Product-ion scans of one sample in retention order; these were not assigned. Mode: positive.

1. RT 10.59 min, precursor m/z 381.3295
**High, 30-100%** 381.3301
**Mid, 10-30%** 145.0430; 129.0480
**Low, 0-10%** 363.3195; 365.2987; 347.2879; 131.0273; 310.1070; 113.0165; 147.0220; 81.0700; 215.1839; 95.0159; 214.1806

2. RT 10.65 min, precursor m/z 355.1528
**High, 30-100%** 355.1527; 142.9387
**Mid, 10-30%** 308.8990
**Low, 0-10%** 82.9448; 90.9768; 95.0857; 275.1964; 219.9870; 326.9102; 296.2921; 109.1012; 316.9291; 91.0416; 107.0857; 178.8677; 120.9665

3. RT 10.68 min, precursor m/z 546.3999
**High, 30-100%** 89.0599; 133.0861; 121.0648; 291.2311
**Mid, 10-30%** 165.0915; 247.2058; 177.1130; 403.2311; 529.3733; 85.1013; 209.1179; 144.0658; 130.0499; 147.0808; 134.0815
**Low, 0-10%** 149.0968; 335.2594; 87.0441; 135.0809; 447.3476; 190.0708; 227.2803

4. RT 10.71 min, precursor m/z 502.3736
**High, 30-100%** 89.0598; 121.0649; 133.0861; 165.0914; 359.2079; 291.2324
**Mid, 10-30%** 177.1125; 147.0804; 85.1012; 209.1177; 247.2054
**Low, 0-10%** 485.3506; 313.2738; 149.0967; 135.0804; 119.0861; 377.3136; 475.0338; 163.1118; 315.1787; 427.7769; 75.9545

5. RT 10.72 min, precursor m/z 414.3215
**High, 30-100%** 271.1540; 121.0649; 89.0598; 165.0913
**Mid, 10-30%** 133.0861; 85.1013; 209.1173; 93.0699
**Low, 0-10%** 397.2952; 291.2315; 177.1124; 183.1013; 95.0492; 247.2053; 147.0800; 346.2401; 135.0806; 380.8332; 95.0851

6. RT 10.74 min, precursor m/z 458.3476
**High, 30-100%** 121.0651; 315.1813; 89.0598; 133.0860; 165.0912; 209.1174
**Mid, 10-30%** 291.2323; 441.3194; 85.1014; 149.0963
**Low, 0-10%** 177.1131; 147.0802; 93.0696; 135.0806; 247.2043; 107.0862; 119.0486; 105.0697; 109.1014

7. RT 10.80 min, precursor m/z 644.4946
**High, 30-100%** 89.0598; 133.0860
**Mid, 10-30%** 177.1124; 85.1013
**Low, 0-10%** 87.0443; 117.0911; 257.2482; 97.1014; 627.4675; 107.0705; 447.3489; 283.1761; 301.2733; 169.1955; 131.0704; 99.1170; 239.1485; 644.4947; 111.1169; 459.2768; 83.0859; 503.4648

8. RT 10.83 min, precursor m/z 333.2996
**High, 30-100%** 89.0599; 85.1014; 151.0968
**Mid, 10-30%** 133.0861
**Low, 0-10%** 122.9787; 107.0705; 185.1545; 104.9684; 87.0441; 103.0389; 99.1169; 113.1327; 83.0860; 121.1017; 133.9706; 106.8891; 168.0587; 185.1349; 230.7664; 86.9187; 91.9413

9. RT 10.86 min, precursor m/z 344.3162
**High, 30-100%** 106.0863; 88.0758
**Mid, 10-30%** 283.2629; 344.3162
**Low, 0-10%** 326.3054; 95.0857

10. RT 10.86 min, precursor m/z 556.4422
**High, 30-100%** 89.0599; 133.0860
**Mid, 10-30%** 177.1124; 85.1014; 539.4130
**Low, 0-10%** 117.0911; 301.2735; 131.0701; 105.0700; 447.3463; 87.0442; 378.7292; 111.1174; 283.1750; 302.2191; 221.1397; 335.1180; 213.2217; 86.0896; 218.9700

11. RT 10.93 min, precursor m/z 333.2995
**High, 30-100%** 89.0598; 151.0967; 85.1013
**Mid, 10-30%** 133.0860
**Low, 0-10%** 107.0703; 99.1169; 122.9790; 104.9679; 83.0856; 213.9051

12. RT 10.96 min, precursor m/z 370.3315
**High, 30-100%** 106.0863; 88.0758
**Mid, 10-30%** 370.3325; 309.2784
**Low, 0-10%** 352.3215; 95.0856; 83.0858; 81.0700

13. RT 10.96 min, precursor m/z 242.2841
**High, 30-100%** 242.2844
**Mid, 10-30%** 85.1013
**Low, 0-10%** 200.2372; 209.9321

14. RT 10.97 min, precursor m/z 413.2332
**High, 30-100%** 413.2336; 301.1077; 242.0948
**Mid, 10-30%** 188.9830
**Low, 0-10%** 129.9694; 128.9620

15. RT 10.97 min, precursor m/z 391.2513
**High, 30-100%** 148.9905; 167.0010
**Mid, 10-30%** 149.0232; 130.9799
**Low, 0-10%** 88.9692; 167.0329

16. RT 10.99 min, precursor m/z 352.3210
**High, 30-100%** 335.2944; 95.0856; 81.0701; 109.1013
**Mid, 10-30%** 123.1169; 83.0857; 352.3236; 97.1013; 121.1012; 317.2839; 137.1325; 135.1169; 107.0856
**Low, 0-10%** 93.0699; 141.1273; 173.1326; 161.1324; 79.0544; 149.1328; 307.2993; 299.2730; 153.1275

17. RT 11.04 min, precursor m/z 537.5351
**High, 30-100%** 282.2789
**Mid, 10-30%** 281.2949; 299.3049
**Low, 0-10%** 537.5355

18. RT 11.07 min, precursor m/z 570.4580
**High, 30-100%** 89.0598; 133.0861
**Mid, 10-30%** 85.1014; 177.1122
**Low, 0-10%** 553.4299; 371.2286; 117.0913; 271.2631; 221.1386; 315.2892; 87.0443; 447.3484; 97.1013; 83.0857; 283.1752; 107.0704; 227.2371; 570.4599; 113.1329; 227.2008; 413.9760; 498.7888

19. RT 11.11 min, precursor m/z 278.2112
**High, 30-100%** 278.2120; 166.0866
**Mid, 10-30%** 151.0631
**Low, 0-10%** 237.2198; 161.8254

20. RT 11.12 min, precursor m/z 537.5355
**High, 30-100%** 282.2791; 281.2950
**Mid, 10-30%** 299.3054
**Low, 0-10%** 537.5358; 254.2484

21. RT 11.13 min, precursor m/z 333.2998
**High, 30-100%** 89.0598; 151.0967
**Mid, 10-30%** 85.1014; 133.0859
**Low, 0-10%** 107.0705; 83.0857; 117.0910; 99.1168; 97.1013; 82.9781; 85.9018; 90.0251

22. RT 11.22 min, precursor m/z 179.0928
**High, 30-100%** 137.0824
**Mid, 10-30%** 95.0604; 179.0930
**Low, 0-10%** 120.0556; 96.0556; 110.0713; 138.0664; 161.0825; 138.1026; 97.0397

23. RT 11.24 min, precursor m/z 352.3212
**High, 30-100%** 242.2844; 111.0442; 240.2688
**Mid, 10-30%** 352.3205
**Low, 0-10%** 130.1593; 142.1589; 133.8488; 238.8439; 149.0627; 110.0077; 95.0854

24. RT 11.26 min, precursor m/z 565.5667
**High, 30-100%** 282.2791; 310.3102
**Mid, 10-30%** 309.3264; 281.2949; 299.3055; 327.3374; 565.5676
**Low, 0-10%** 451.7846; 267.8524; 368.3510; 538.1677; 182.8761; 216.8994; 149.8355

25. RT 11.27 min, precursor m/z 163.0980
**High, 30-100%** 122.0715; 163.0981; 81.0450; 82.0528
**Mid, 10-30%** 136.0871; 123.0792; 140.0820; 95.0605
**Low, 0-10%** 98.0714; 97.0760; 121.0758; 120.0563; 79.0293; 99.0552; 146.0707; 83.0608

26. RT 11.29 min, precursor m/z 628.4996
**High, 30-100%** 89.0599; 133.0862
**Mid, 10-30%** 85.1013; 177.1123
**Low, 0-10%** 285.2760; 117.0910; 199.1887; 611.4864; 97.1009; 319.0584; 269.8068

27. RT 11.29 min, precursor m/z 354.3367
**High, 30-100%** 97.1013; 83.0858; 95.0856; 81.0701; 319.2996; 111.1169; 109.1016; 103.0756; 123.1168; 121.1009
**Mid, 10-30%** 133.1012; 175.1485; 301.2881; 135.1170; 93.0701; 107.0856; 137.1328; 95.0162; 336.3246; 147.1163; 189.1635; 161.1331

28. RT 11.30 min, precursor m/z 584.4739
**High, 30-100%** 89.0598; 133.0862
**Mid, 10-30%** 177.1125; 85.1013
**Low, 0-10%** 567.4447; 371.2284; 221.1383; 117.0912; 87.0443; 329.3066; 285.2771; 447.3512; 83.0857; 107.0703; 125.1327; 84.0318; 386.6921; 443.4879; 314.8521; 454.2478; 430.2131; 97.1011

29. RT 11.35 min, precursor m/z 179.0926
**High, 30-100%** 137.0824
**Mid, 10-30%** 95.0605; 179.0931
**Low, 0-10%** 120.0559; 96.0558; 110.0715; 161.0824; 138.1030; 138.0664; 97.0398

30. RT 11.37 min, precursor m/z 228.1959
**High, 30-100%** 95.0856; 175.1484; 109.1014; 81.0701; 163.9652; 83.0857; 119.9754; 193.1593
**Mid, 10-30%** 97.1013; 133.1012; 119.0856; 118.9676; 116.9519; 228.1971; 147.1168; 151.1485; 93.0701; 211.1693; 111.0806; 149.1326; 117.9598; 137.0964

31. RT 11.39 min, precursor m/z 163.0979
**High, 30-100%** 122.0714; 163.0981; 81.0450; 82.0528; 123.0792
**Mid, 10-30%** 140.0819; 136.0872; 95.0604
**Low, 0-10%** 98.0715; 97.0763; 121.0765; 146.0710; 79.0294; 99.0554; 107.0603; 105.0445

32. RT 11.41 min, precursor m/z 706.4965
**High, 30-100%** 495.2661; 551.3287; 439.2041; 607.3920; 663.4548
**Mid, 10-30%** 383.1415
**Low, 0-10%** 327.0774; 706.5029; 439.2647

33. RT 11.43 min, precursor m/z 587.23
**High, 30-100%** 587.2297
**Mid, 10-30%** 507.3302; 511.2131
**Low, 0-10%** 483.2174; 527.2069; 455.2242; 543.2395; 481.2016; 482.2085; 484.2262; 496.1888; 500.2198; 456.2356; 185.1534; 285.0244; 299.2085; 203.2464

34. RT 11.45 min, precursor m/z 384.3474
**High, 30-100%** 338.3418; 97.1013; 321.3152; 83.0857
**Mid, 10-30%** 81.0701; 135.1168; 303.3043; 95.0857; 111.1170; 149.1328; 121.1014; 109.1011
**Low, 0-10%** 114.0913; 111.0807; 123.1171; 163.1481; 93.0700; 128.1073; 100.0759; 85.1015; 97.0649; 125.0963

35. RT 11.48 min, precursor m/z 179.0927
**High, 30-100%** 137.0824
**Mid, 10-30%** 95.0605; 179.0929
**Low, 0-10%** 120.0558; 96.0558; 110.0715; 161.0829; 138.0666; 97.0400; 122.0713

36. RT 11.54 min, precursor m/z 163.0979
**High, 30-100%** 122.0715; 163.0980; 81.0450; 82.0527; 123.0792; 136.0871
**Mid, 10-30%** 140.0818; 95.0604
**Low, 0-10%** 98.0715; 97.0761; 79.0293; 120.0555; 121.0759; 99.0548; 105.0451; 146.0711

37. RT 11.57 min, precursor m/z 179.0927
**High, 30-100%** 137.0824
**Mid, 10-30%** 95.0605; 179.0932
**Low, 0-10%** 120.0560; 161.0824; 96.0557; 110.0714; 138.0665; 97.0395; 138.1025; 124.0870; 136.0870

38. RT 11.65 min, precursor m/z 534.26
**High, 30-100%** 534.2628; 461.2339
**Mid, 10-30%** 433.2404; 447.2180
**Low, 0-10%** 519.2408; 462.2420; 215.1269; 163.1606; 284.0625; 97.0159; 169.1741; 87.8851

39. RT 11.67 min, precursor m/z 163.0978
**High, 30-100%** 122.0714; 163.0980; 81.0450; 82.0528; 136.0871; 123.0792
**Mid, 10-30%** 140.0820; 95.0604
**Low, 0-10%** 97.0761; 98.0712; 121.0759; 120.0556; 79.0293; 146.0713; 99.0553

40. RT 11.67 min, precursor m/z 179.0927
**High, 30-100%** 137.0823
**Mid, 10-30%** 95.0604; 179.0930
**Low, 0-10%** 120.0558; 110.0714; 96.0557; 161.0824; 138.0664; 122.0713; 83.0604; 138.1029

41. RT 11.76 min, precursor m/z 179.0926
**High, 30-100%** 137.0823
**Mid, 10-30%** 95.0604; 179.0931
**Low, 0-10%** 120.0557; 96.0558; 161.0824; 110.0714; 138.0671; 138.1026; 97.0395; 122.0713; 162.1031

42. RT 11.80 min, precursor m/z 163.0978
**High, 30-100%** 122.0714; 163.0980; 81.0450; 82.0528; 136.0871
**Mid, 10-30%** 123.0792; 140.0819; 95.0605
**Low, 0-10%** 98.0713; 97.0763; 121.0762; 79.0293; 120.0559; 99.0552; 83.0606

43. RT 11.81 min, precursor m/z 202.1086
**High, 30-100%** 161.0824
**Mid, 10-30%** 179.0929; 202.1089; 120.0558
**Low, 0-10%** 93.0449; 79.0294; 121.0635; 134.0712; 175.0980; 119.0604; 96.0444; 132.9693; 95.0604

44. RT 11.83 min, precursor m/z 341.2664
**High, 30-100%** 341.2664
**Mid, 10-30%** 99.0077; 117.0183
**Low, 0-10%** 223.0813; 190.1991

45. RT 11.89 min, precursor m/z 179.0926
**High, 30-100%** 137.0823
**Mid, 10-30%** 95.0604; 179.0929
**Low, 0-10%** 120.0556; 96.0556; 110.0712; 161.0823; 138.0666; 97.0398; 138.1024; 122.0715

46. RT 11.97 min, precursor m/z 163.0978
**High, 30-100%** 122.0714; 163.0979; 81.0449; 136.0870; 82.0527; 123.0792
**Mid, 10-30%** 140.0820; 95.0604
**Low, 0-10%** 98.0713; 97.0762; 79.0292; 120.0557; 121.0760

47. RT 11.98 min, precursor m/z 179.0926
**High, 30-100%** 137.0823
**Mid, 10-30%** 95.0604; 179.0930
**Low, 0-10%** 120.0557; 110.0713; 96.0557; 138.0664; 161.0824; 97.0397; 138.1027; 136.0872; 81.0449

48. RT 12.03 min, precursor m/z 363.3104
**High, 30-100%** 89.0598; 133.0860
**Mid, 10-30%** 195.1231; 85.1013
**Low, 0-10%** 151.0968; 107.0704; 177.1121; 363.3112; 97.1012; 83.0853

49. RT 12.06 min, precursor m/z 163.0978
**High, 30-100%** 122.0714; 163.0980; 81.0449; 136.0871
**Mid, 10-30%** 82.0528; 123.0792; 140.0820
**Low, 0-10%** 95.0603; 98.0715; 97.0761; 79.0294; 120.0558; 121.0762; 99.0551; 105.0453; 146.0716

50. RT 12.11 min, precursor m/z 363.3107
**High, 30-100%** 89.0598; 133.0860
**Mid, 10-30%** 195.1230; 85.1014
**Low, 0-10%** 107.0702; 177.1121; 363.3104; 151.0966; 346.2657; 318.9060; 97.1013; 76.9221; 111.1170; 106.0020

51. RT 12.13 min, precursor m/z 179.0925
**High, 30-100%** 137.0823
**Mid, 10-30%** 95.0604; 179.0930
**Low, 0-10%** 120.0556; 96.0555; 138.0662; 161.0825; 110.0714; 138.1029; 81.0450; 97.0396

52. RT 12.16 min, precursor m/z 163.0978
**High, 30-100%** 122.0714; 163.0980; 81.0449; 136.0870; 82.0527
**Mid, 10-30%** 123.0792; 140.0818; 95.0605
**Low, 0-10%** 98.0714; 97.0760; 121.0763; 79.0293; 146.0712; 99.0554; 120.0562

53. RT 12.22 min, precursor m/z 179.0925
**High, 30-100%** 137.0823
**Mid, 10-30%** 95.0604; 179.0930
**Low, 0-10%** 120.0557; 161.0825; 110.0715; 138.0666; 96.0556; 122.0712; 138.1029

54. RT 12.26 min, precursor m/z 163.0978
**High, 30-100%** 122.0714; 163.0979; 136.0870; 82.0527; 81.0449; 123.0791
**Mid, 10-30%** 140.0819; 95.0605
**Low, 0-10%** 98.0714; 97.0760; 79.0293; 120.0557; 121.0760; 99.0553; 146.0715

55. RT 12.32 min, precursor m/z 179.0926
**High, 30-100%** 137.0823
**Mid, 10-30%** 95.0604; 179.0932
**Low, 0-10%** 120.0558; 110.0716; 161.0825; 96.0557; 138.0662; 122.0712; 97.0396; 81.0451

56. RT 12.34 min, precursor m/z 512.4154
**High, 30-100%** 89.0598; 133.0860
**Mid, 10-30%** 85.1014; 177.1124; 495.3882
**Low, 0-10%** 257.2472; 117.0913; 97.1015; 301.2762; 107.0707; 327.2009; 447.3473; 334.2329; 120.0006; 204.7913; 87.0441

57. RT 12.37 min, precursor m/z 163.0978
**High, 30-100%** 122.0714; 163.0980; 81.0449; 136.0871; 82.0527
**Mid, 10-30%** 123.0791; 140.0819; 95.0604
**Low, 0-10%** 97.0761; 98.0715; 79.0293; 121.0759; 120.0559; 146.0713; 99.0553

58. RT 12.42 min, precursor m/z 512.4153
**High, 30-100%** 89.0598; 133.0860
**Mid, 10-30%** 177.1121; 85.1014; 495.3879
**Low, 0-10%** 327.2014; 257.2479; 301.2727; 111.1167; 117.0911; 447.3473; 87.0442; 97.1013; 283.1757; 107.0705; 213.2212; 221.1384; 99.1165; 169.1947; 293.2931; 130.0860

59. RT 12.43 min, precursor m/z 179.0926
**High, 30-100%** 137.0823
**Mid, 10-30%** 95.0604; 179.0930
**Low, 0-10%** 120.0559; 110.0713; 161.0822; 96.0555; 138.0663; 97.0397; 122.0713

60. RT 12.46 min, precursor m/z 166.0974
**High, 30-100%** 124.0870; 166.0976
**Mid, 10-30%** 123.0748; 83.0604
**Low, 0-10%** 107.0604; 125.0712; 148.0868; 122.0712; 125.0905

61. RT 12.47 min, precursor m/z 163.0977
**High, 30-100%** 122.0714; 163.0979; 136.0870; 81.0449; 82.0527
**Mid, 10-30%** 140.0819; 123.0792; 95.0604
**Low, 0-10%** 98.0714; 97.0761; 121.0760; 79.0292; 120.0557; 146.0714; 83.0605; 80.0370; 99.0554

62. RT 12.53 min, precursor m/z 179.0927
**High, 30-100%** 137.0823
**Mid, 10-30%** 95.0605; 179.0930
**Low, 0-10%** 120.0558; 161.0822; 96.0557; 110.0716; 138.0665; 122.0714; 136.0869; 97.0396; 162.1030

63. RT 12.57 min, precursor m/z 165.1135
**High, 30-100%** 122.0713
**Mid, 10-30%** 165.1137; 124.0871; 83.0605; 148.0869
**Low, 0-10%** 138.1027; 95.0605; 123.0664; 81.0449; 123.0794; 123.0918; 121.0764

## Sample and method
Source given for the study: environmental samples
MS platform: Q Exactive
Extract: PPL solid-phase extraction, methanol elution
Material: seawater dissolved organic matter
Method: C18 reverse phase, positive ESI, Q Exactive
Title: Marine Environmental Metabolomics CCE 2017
